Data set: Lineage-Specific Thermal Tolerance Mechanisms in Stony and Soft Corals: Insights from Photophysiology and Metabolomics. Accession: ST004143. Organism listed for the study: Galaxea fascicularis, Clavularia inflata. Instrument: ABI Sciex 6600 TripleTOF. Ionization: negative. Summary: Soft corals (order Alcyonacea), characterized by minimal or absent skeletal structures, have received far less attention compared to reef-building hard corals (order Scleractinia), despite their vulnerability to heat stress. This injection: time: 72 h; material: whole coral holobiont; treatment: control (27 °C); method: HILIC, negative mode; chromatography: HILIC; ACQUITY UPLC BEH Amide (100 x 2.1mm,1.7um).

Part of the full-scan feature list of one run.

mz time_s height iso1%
501.025 203 4.4e3 -
127.051 203 3.2e3 -
201.088 203 2.3e3 -
441.016 203 2.2e3 -
425.040 203 2.0e3 -
180.032 203 2.0e3 -
330.056 203 1.9e3 -
417.295 203 2.7e3 19
264.036 204 4.6e3 -
122.025 204 1.7e4 6
677.372 204 1.5e4 35
78.035 204 4.6e3 -
715.399 204 4.3e3 -
280.014 204 3.9e3 -
354.031 204 3.4e3 -
204.027 204 3.0e3 -
237.993 204 2.8e3 -
231.019 204 2.4e3 -
485.048 204 2.1e3 -
677.830 204 1.9e3 -
789.372 204 1.8e3 -
653.374 205 3.5e4 32
912.606 205 2.1e4 47
325.108 205 1.2e4 -
740.370 205 7.9e3 35
685.341 205 5.7e3 -
745.365 205 5.0e3 46
972.628 205 4.5e3 64
796.377 205 4.4e3 59
303.064 205 2.8e3 -
748.342 205 2.6e3 51
716.370 206 2.4e4 32
399.261 206 1.5e4 22
689.349 206 1.2e4 33
975.599 206 3.4e3 60
108.020 206 3.1e3 -
462.257 206 2.8e3 -
665.364 206 2.7e3 35
948.583 206 2.1e3 -
707.305 206 1.4e4 33
760.381 206 1.2e4 37
815.363 206 6.4e3 42
719.351 206 5.1e3 67
821.382 206 3.7e3 69
617.204 206 3.2e3 31
528.339 206 3.1e3 -
728.358 206 2.9e3 42
241.119 206 2.5e3 -
891.351 206 2.0e3 66
651.359 207 3.9e4 46
714.358 207 3.4e4 31
711.375 207 3.3e4 33
699.359 207 3.2e4 39
762.355 207 2.4e4 36
755.335 207 2.0e4 48
265.148 207 1.6e4 15
687.336 207 1.3e4 33
301.026 207 1.2e4 33
344.038 207 9.4e3 -
831.334 207 7.2e3 40
672.410 207 7.0e3 -
771.314 207 6.7e3 45
202.071 207 3.7e3 -
695.316 207 2.8e3 41
308.150 207 2.8e3 -
853.304 207 2.1e3 61
939.500 207 2.1e3 -
170.045 207 2.1e3 -
781.351 207 2.0e3 49
837.330 207 1.9e3 68
759.381 208 3.0e4 43
229.083 208 2.6e4 -
243.044 208 1.3e4 12
283.028 208 3.6e3 -
216.033 208 3.0e3 -
640.403 208 2.7e3 -
512.335 208 2.3e3 -
275.089 208 2.1e3 -
649.342 208 1.3e4 33
214.072 208 4.0e3 -
360.016 209 9.9e3 -
241.083 209 6.9e3 -
318.995 210 4.1e3 -
584.391 210 2.4e3 -
647.328 210 3.9e4 34
683.304 210 8.7e3 33
345.035 210 8.0e3 -
625.343 210 6.9e3 32
191.056 210 4.5e3 -
465.208 210 4.0e3 -
753.320 210 3.3e3 -
230.068 210 2.8e3 -
729.316 210 2.7e3 48
709.325 211 3.6e4 -
514.324 211 5.8e3 21
715.362 211 3.8e3 -
318.006 211 2.2e3 -
705.333 211 7.0e3 35
484.305 211 3.1e3 -
485.260 212 1.5e4 25
